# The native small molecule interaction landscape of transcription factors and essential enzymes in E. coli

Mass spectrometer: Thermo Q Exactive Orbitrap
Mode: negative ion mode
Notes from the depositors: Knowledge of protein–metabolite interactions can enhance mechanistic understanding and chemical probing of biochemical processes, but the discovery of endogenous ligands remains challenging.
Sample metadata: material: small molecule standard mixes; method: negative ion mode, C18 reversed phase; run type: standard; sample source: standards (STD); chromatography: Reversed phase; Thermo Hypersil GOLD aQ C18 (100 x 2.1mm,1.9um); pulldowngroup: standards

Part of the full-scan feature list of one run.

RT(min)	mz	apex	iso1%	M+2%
7.05	517.189	5.5e4	-	-
7.05	399.180	5.3e4	-	-
7.05	535.435	5.1e4	-	-
7.05	365.137	4.7e4	-	-
7.05	637.540	4.7e4	-	-
7.05	367.247	4.4e4	-	-
7.05	475.290	3.9e4	-	-
7.05	507.477	3.5e4	-	-
7.07	481.462	1.1e5	42	-
7.07	397.368	7.7e4	-	-
7.07	511.436	7.1e4	-	-
7.07	437.274	4.5e4	-	-
7.07	467.204	4.3e4	-	-
7.07	403.269	4.2e4	-	-
7.07	539.269	4.1e4	-	-
7.09	413.345	8.9e4	-	-
7.09	549.327	6.9e4	-	-
7.09	479.321	6.7e4	-	-
7.09	214.152	4.2e4	-	-
7.09	469.220	4.2e4	-	-
7.09	436.228	4.1e4	-	-
7.09	231.123	4.1e4	-	-
7.09	471.180	4.1e4	-	-
7.09	455.373	4.0e4	-	-
7.10	624.203	4.7e4	-	-
7.10	297.206	4.3e4	-	-
7.10	579.300	4.0e4	-	-
7.12	350.922	4.9e4	-	-
7.14	511.293	9.3e4	-	-
7.14	553.483	7.5e4	-	-
7.15	537.488	8.1e4	-	-
7.15	344.307	5.0e4	-	-
7.15	329.196	3.4e4	-	-
7.15	226.985	3.4e4	-	-
7.17	557.299	7.0e4	-	-
7.19	609.509	7.5e4	-	-
7.19	267.123	3.7e4	-	-
7.20	525.309	6.7e4	-	-
7.20	514.892	4.4e4	-	-
7.20	521.295	4.2e4	-	-
7.22	325.274	4.2e4	-	-
7.22	253.107	4.1e4	-	-
7.24	223.028	3.8e4	-	-
7.26	565.519	9.0e4	-	-
7.26	549.488	6.8e4	-	-
7.26	354.345	5.3e4	-	-
7.26	299.223	4.5e4	-	-
7.26	398.335	4.0e4	-	-
7.26	537.291	3.9e4	-	-
7.26	151.039	3.7e4	-	-
7.27	477.323	4.3e4	-	-
7.27	173.081	3.8e4	-	-
7.27	198.931	3.7e4	-	-
7.27	225.149	3.3e4	-	-
7.29	283.387	5.8e4	-	-
7.29	577.248	4.9e4	-	-
7.29	561.290	4.3e4	-	-
7.29	369.264	3.8e4	-	-
7.31	411.384	6.3e4	-	-
7.31	419.264	4.5e4	-	-
7.31	579.301	3.6e4	-	-
7.31	511.274	3.4e4	-	-
7.32	509.493	8.7e4	-	-
7.32	303.180	3.8e4	-	-
7.32	321.112	3.3e4	-	-
7.34	468.307	5.6e4	-	-
7.34	425.400	4.4e4	-	-
7.34	516.905	3.6e4	-	-
7.36	437.363	3.9e4	-	-
7.36	197.081	3.4e4	-	-
7.37	487.290	4.5e4	-	-
7.37	313.202	3.6e4	-	-
7.37	457.244	3.4e4	-	-
7.37	253.144	3.3e4	-	-
7.37	580.865	3.1e4	-	-
7.39	493.462	9.1e4	-	-
7.39	563.503	7.6e4	-	-
7.39	575.465	4.8e4	-	-
7.39	383.243	4.3e4	-	-
7.39	607.530	4.3e4	-	-
7.39	268.895	3.8e4	-	-
7.43	505.462	4.6e4	-	-
7.43	350.923	3.6e4	-	-
7.43	329.233	3.5e4	-	-
7.43	549.524	3.4e4	-	-
7.43	290.090	3.3e4	-	-
7.44	383.353	4.0e4	-	-
7.44	283.390	3.9e4	-	-
7.46	407.061	4.2e4	-	-
7.46	309.206	3.5e4	-	-
7.48	523.509	7.0e4	-	-
7.48	467.250	4.4e4	-	-
7.48	365.181	4.2e4	-	-
7.48	301.202	3.3e4	-	-
7.49	539.325	7.0e4	-	-
7.49	449.204	3.9e4	-	-
7.49	595.494	3.7e4	-	-
7.51	379.283	7.2e4	-	-
7.51	628.563	4.5e4	-	-
7.51	553.483	4.3e4	-	-
7.51	270.892	3.8e4	-	-
7.51	255.087	3.3e4	-	-
7.55	439.415	6.5e4	-	-
7.55	214.058	4.1e4	-	-
7.55	243.066	3.4e4	-	-
7.55	195.138	3.2e4	-	-
7.56	579.535	5.6e4	-	-
7.56	457.244	4.4e4	-	-
7.56	297.206	4.0e4	-	-
7.56	299.223	3.9e4	-	-
7.56	153.091	3.8e4	-	-
7.56	401.254	3.8e4	-	-
7.56	675.665	3.7e4	-	-
7.56	499.288	3.7e4	-	-
7.56	426.367	3.6e4	-	-
7.58	627.559	8.9e4	-	-
7.58	509.457	6.8e4	-	-
7.58	595.530	4.8e4	-	-
7.58	636.565	4.6e4	-	-
7.58	481.228	4.2e4	-	-
7.60	431.264	3.6e4	-	-
7.60	225.149	3.4e4	-	-
7.61	607.567	5.7e4	-	-
7.61	427.173	3.3e4	-	-
7.63	651.556	4.8e4	-	-
7.63	269.103	3.9e4	-	-
7.63	399.275	3.4e4	-	-
7.65	341.305	3.4e4	-	-
7.66	635.561	9.7e4	-	-
7.66	567.301	3.8e4	-	-
7.66	493.337	3.3e4	-	-
7.68	799.547	8.9e4	-	-
7.68	835.524	7.7e4	-	-
7.68	535.545	4.8e4	-	-
7.68	363.202	3.9e4	-	-
7.68	349.235	3.5e4	-	-
7.68	253.180	3.5e4	-	-
7.68	325.128	3.4e4	-	-
7.70	454.090	4.4e4	-	-
7.70	223.028	3.7e4	-	-
7.70	383.353	3.6e4	-	-
7.70	230.147	3.5e4	-	-
7.70	229.180	3.3e4	-	-
7.72	452.093	7.7e4	-	-
7.72	245.139	4.1e4	-	-
7.72	365.181	3.9e4	-	-
7.72	393.213	3.9e4	-	-
7.72	367.248	3.6e4	-	-
7.72	185.045	3.5e4	-	-
7.73	369.264	4.2e4	-	-
7.75	551.538	6.0e4	-	-
7.75	397.186	3.7e4	-	-
7.75	624.565	3.7e4	-	-
7.77	396.392	4.7e4	-	-
7.77	283.229	4.4e4	-	-
7.78	339.254	3.6e4	-	-
7.78	250.929	3.1e4	-	-
7.80	623.561	7.7e4	-	-
7.80	813.563	6.8e4	-	-
7.80	535.509	6.1e4	-	-
7.80	385.296	3.2e4	-	-
7.82	377.051	4.8e4	-	-
7.82	502.849	4.2e4	-	-
7.84	523.329	8.0e4	-	-
7.84	801.563	6.7e4	-	-
7.84	537.488	4.7e4	-	-
7.84	230.899	4.5e4	-	-
7.84	521.913	2.9e4	-	-
7.85	605.551	5.8e4	-	-
7.85	545.296	4.7e4	-	-
7.85	197.081	4.0e4	-	-
7.85	608.832	3.7e4	-	-
7.85	329.124	3.4e4	-	-
7.87	267.123	3.9e4	-	-
7.87	451.379	3.6e4	-	-
7.89	704.298	9.5e4	-	-
7.89	472.857	5.0e4	-	-
7.89	427.197	3.9e4	-	-
7.89	595.170	3.9e4	-	-
7.89	363.202	3.8e4	-	-
7.90	619.567	8.5e4	-	-
7.90	313.202	4.3e4	-	-
7.90	399.274	3.7e4	-	-
7.90	195.138	3.6e4	-	-
7.90	227.071	3.6e4	-	-
7.90	305.160	3.4e4	-	-
7.90	355.321	3.3e4	-	-
7.92	394.604	6.9e4	-	-
7.94	677.434	9.2e4	-	-
7.94	325.274	5.3e4	-	-
7.94	443.264	5.2e4	-	-
7.94	386.904	4.5e4	-	-
7.94	451.415	4.5e4	-	-
7.94	367.248	4.4e4	-	-
7.94	557.298	3.9e4	-	-
7.94	329.196	3.6e4	-	-
7.94	413.327	3.3e4	-	-
7.96	457.207	4.2e4	-	-
7.96	461.275	3.7e4	-	-
7.97	565.556	5.7e4	-	-
